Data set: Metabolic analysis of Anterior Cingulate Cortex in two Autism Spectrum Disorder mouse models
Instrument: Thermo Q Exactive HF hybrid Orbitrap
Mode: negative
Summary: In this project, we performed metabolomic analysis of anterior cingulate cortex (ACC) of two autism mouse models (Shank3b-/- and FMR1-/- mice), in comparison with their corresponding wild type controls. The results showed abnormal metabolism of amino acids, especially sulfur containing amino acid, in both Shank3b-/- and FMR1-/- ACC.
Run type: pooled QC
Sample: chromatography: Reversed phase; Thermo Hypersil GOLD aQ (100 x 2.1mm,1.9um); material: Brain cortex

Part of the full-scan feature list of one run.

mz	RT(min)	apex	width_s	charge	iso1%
130.1136	2.34	5.2e5	3	-	-
116.9512	2.34	1.7e5	6	-	-
235.9881	2.34	1.9e5	98	-	-
116.9331	2.34	1.4e5	7	-	-
130.0602	2.35	4.6e5	3	-	-
240.9093	2.35	1.8e5	39	-	-
130.0966	2.35	9.9e4	3	-	-
235.9073	2.37	2.5e5	9	-	-
234.9106	2.37	1.8e5	9	-	-
229.0391	2.38	1.2e5	9	-	-
235.9048	2.39	1.5e5	4	-	-
116.9327	2.39	1.1e5	14	-	-
234.9074	2.39	1.1e5	4	-	-
236.0361	2.43	1.7e5	2	-	-
174.9551	2.43	1.1e6	298	-	-
222.9621	2.43	1.0e5	288	-	-
220.9607	2.44	9.3e5	312	-	-
354.9122	2.44	9.5e4	127	-	-
168.9999	2.46	2.0e5	7	-	-
234.9141	2.46	1.5e5	6	-	-
413.9319	2.46	1.1e5	314	-	-
116.9069	2.48	1.5e5	6	-	-
257.9254	2.48	1.2e5	220	-	-
371.9205	2.49	3.7e5	296	-	-
235.0401	2.49	1.8e5	13	-	-
116.9516	2.49	1.5e5	3	-	-
178.9662	2.49	1.4e5	300	-	-
236.0395	2.50	2.5e5	9	-	-
235.9055	2.50	2.1e5	2	-	-
234.9081	2.50	1.5e5	2	-	-
412.9341	2.52	1.9e5	295	-	-
411.9366	2.53	2.4e5	291	-	-
234.9103	2.53	1.8e5	9	-	-
116.9053	2.53	1.5e5	5	-	-
410.9388	2.53	1.5e5	288	-	-
357.9048	2.53	1.0e5	155	-	-
370.9233	2.54	8.7e5	307	-	-
163.9530	2.54	1.6e5	184	-	-
447.9035	2.54	1.4e5	239	-	-
355.9101	2.56	2.5e5	249	-	-
176.9708	2.56	3.5e5	306	-	-
236.0425	2.57	2.2e5	3	-	-
235.0443	2.57	1.5e5	3	-	-
448.9013	2.57	1.5e5	221	-	-
234.9139	2.57	1.5e5	3	-	-
187.0103	2.57	1.1e5	308	-	-
116.9065	2.58	1.5e5	5	-	-
287.9950	2.59	2.0e5	299	-	-
235.9124	2.60	1.6e5	3	-	-
176.9506	2.60	4.3e5	315	-	-
222.9560	2.60	3.8e5	295	-	-
283.2577	2.60	1.1e5	6	-	-
166.0514	2.60	2.1e5	15	-	-
235.9560	2.61	8.5e4	24	-	-
236.0435	2.63	1.6e5	2	-	-
235.0452	2.63	1.1e5	2	-	-
236.0364	2.64	2.0e5	4	-	-
235.0382	2.64	1.4e5	4	-	-
476.0943	2.64	1.4e5	15	1	23
235.9082	2.65	2.5e5	7	-	-
116.9055	2.65	1.4e5	5	-	-
237.9778	2.65	1.6e5	2	-	-
217.0035	2.66	3.6e5	340	-	-
236.0399	2.67	2.4e5	4	-	-
235.0416	2.67	1.7e5	4	-	-
116.9328	2.68	1.4e5	4	-	-
116.9521	2.68	1.4e5	5	-	-
235.9922	2.68	8.3e4	49	-	-
235.9104	2.74	2.4e5	9	-	-
234.9128	2.74	1.8e5	4	-	-
116.9066	2.74	1.4e5	5	-	-
207.9429	2.74	1.0e5	188	-	-
235.9852	2.75	2.1e5	34	-	-
236.0426	2.75	2.1e5	1	-	-
235.0443	2.75	1.5e5	1	-	-
235.9131	2.78	1.2e5	4	-	-
271.9410	2.80	8.9e5	347	-	-
235.9056	2.80	2.2e5	8	-	-
234.9081	2.80	1.5e5	8	-	-
116.9226	2.80	3.0e5	2	-	-
116.9056	2.81	1.5e5	2	-	-
235.0455	2.81	8.2e4	2	-	-
116.9528	2.82	1.3e5	2	-	-
285.8885	2.82	1.0e5	255	-	-
235.0419	2.84	1.7e5	4	-	-
236.0398	2.85	2.4e5	21	-	-
116.9513	2.85	1.5e5	6	1	12
116.9525	2.86	1.4e5	1	-	-
116.9332	2.86	9.9e4	11	-	-
234.9143	2.87	1.3e5	3	-	-
116.9066	2.87	1.6e5	5	-	-
282.2527	2.89	1.6e5	655	-	-
235.0386	2.89	1.5e5	6	-	-
255.2276	2.90	1.3e5	4	-	-
116.9336	2.91	8.6e4	7	-	-
236.0367	2.93	1.9e5	6	-	-
235.9057	2.93	1.9e5	7	-	-
267.1497	2.93	1.6e5	5	-	-
116.9513	2.94	1.7e5	8	-	-
266.9992	2.94	1.3e5	5	-	-
236.9665	2.94	9.7e4	4	-	-
234.9109	2.95	1.7e5	8	-	-
267.1529	2.96	1.9e5	5	-	-
266.9906	2.96	1.2e5	4	-	-
266.9949	2.97	1.9e5	7	-	-
116.9055	2.97	1.6e5	3	1	12
236.0432	2.97	1.4e5	2	-	-
235.0446	2.97	1.2e5	3	-	-
267.1564	2.98	1.6e5	3	1	13
116.9331	3.00	1.5e5	10	-	-
235.9627	3.00	1.1e5	5	-	-
236.0362	3.02	1.5e5	3	-	-
116.9065	3.03	1.7e5	5	-	-
283.2577	3.03	1.2e5	3	-	-
116.9525	3.05	1.6e5	3	-	-
237.9778	3.05	1.5e5	6	-	-
235.9064	3.07	2.1e5	2	-	-
116.9055	3.07	1.6e5	2	-	-
116.9508	3.07	1.5e5	2	-	-
234.9090	3.07	1.5e5	2	-	-
236.0363	3.07	1.5e5	2	-	-
235.0381	3.07	1.1e5	2	-	-
316.8908	3.09	1.7e5	46	-	-
266.9930	3.10	2.4e5	6	-	-
236.0437	3.10	1.2e5	3	-	-
235.0456	3.10	8.6e4	4	-	-
267.1553	3.10	2.2e5	2	-	-
116.9525	3.10	1.6e5	3	-	-
392.9959	3.11	1.1e5	18	-	-
116.9053	3.12	1.7e5	3	-	-
235.9057	3.12	1.7e5	2	-	-
234.9082	3.12	1.2e5	2	-	-
384.0128	3.14	3.4e5	22	-	-
116.9513	3.14	1.8e5	2	-	-
235.0415	3.14	1.6e5	15	-	-
160.8932	3.14	2.1e5	254	-	-
429.0208	3.14	1.1e5	23	-	-
196.9028	3.14	9.8e4	26	-	-
445.0317	3.15	3.0e5	22	1	21
366.9993	3.16	2.4e5	15	-	-
411.0066	3.16	9.3e4	14	-	-
444.0344	3.16	6.8e5	22	-	-
443.0365	3.16	6.7e5	23	-	-
385.0098	3.16	1.3e5	20	1	21
349.0772	3.17	2.7e5	23	-	-
267.1555	3.17	2.5e5	6	-	-
430.0185	3.17	1.5e5	22	-	-
269.0790	3.17	2.9e5	22	-	-
330.0699	3.17	1.4e5	13	-	-
267.0874	3.18	2.1e5	21	-	-
383.0151	3.18	1.5e5	22	-	-
303.0508	3.18	1.0e5	17	-	-
335.0618	3.18	8.6e4	22	-	-
267.0958	3.18	8.5e4	21	-	-
135.0316	3.19	2.4e5	22	-	-
235.9094	3.19	2.2e5	11	-	-
267.1478	3.19	1.5e5	3	-	-
195.9062	3.20	2.3e5	33	-	-
235.0432	3.20	1.5e5	8	-	-
267.0605	3.20	1.4e5	18	-	-
235.9628	3.20	1.1e5	2	-	-
235.9049	3.21	1.6e5	3	-	-
116.9047	3.21	1.3e5	3	-	-
234.9075	3.21	1.2e5	3	-	-
267.1527	3.22	2.2e5	3	1	11
236.0413	3.22	2.1e5	7	-	-
234.9115	3.22	1.6e5	12	-	-
116.9232	3.23	1.9e5	3	-	-
236.0361	3.25	1.5e5	2	-	-
234.9142	3.26	1.3e5	7	-	-
266.9990	3.26	1.2e5	6	-	-
236.0362	3.28	1.8e5	1	-	-
267.1487	3.28	1.1e5	2	-	-
116.9508	3.29	1.5e5	2	-	-
235.9054	3.32	1.6e5	3	-	-
116.9510	3.32	1.5e5	3	-	-
234.9076	3.34	1.1e5	4	-	-
236.0390	3.34	2.1e5	4	-	-
116.9524	3.34	1.5e5	3	-	-
235.9125	3.35	1.4e5	3	-	-
236.0424	3.36	1.8e5	3	-	-
283.0887	3.37	1.8e5	24	1	15
235.0408	3.39	1.6e5	9	-	-
116.9513	3.39	1.4e5	4	-	-
134.0477	3.42	2.4e5	22	-	-
116.9320	3.42	1.3e5	4	-	-
235.0452	3.44	9.6e4	4	-	-
159.8943	3.45	1.9e5	249	-	-
235.9076	3.45	2.2e5	5	-	-
234.9102	3.45	1.6e5	5	-	-
116.9056	3.46	1.4e5	4	-	-
235.9043	3.49	1.1e5	2	-	-
365.1360	3.49	1.5e5	14	-	-
116.9063	3.52	1.4e5	5	-	-
236.0425	3.53	1.8e5	5	-	-
235.0443	3.53	1.2e5	1	-	-
236.0364	3.54	1.9e5	1	-	-
116.9068	3.55	1.4e5	3	-	-
236.0365	3.58	2.0e5	5	-	-
235.9056	3.58	1.9e5	4	1	25
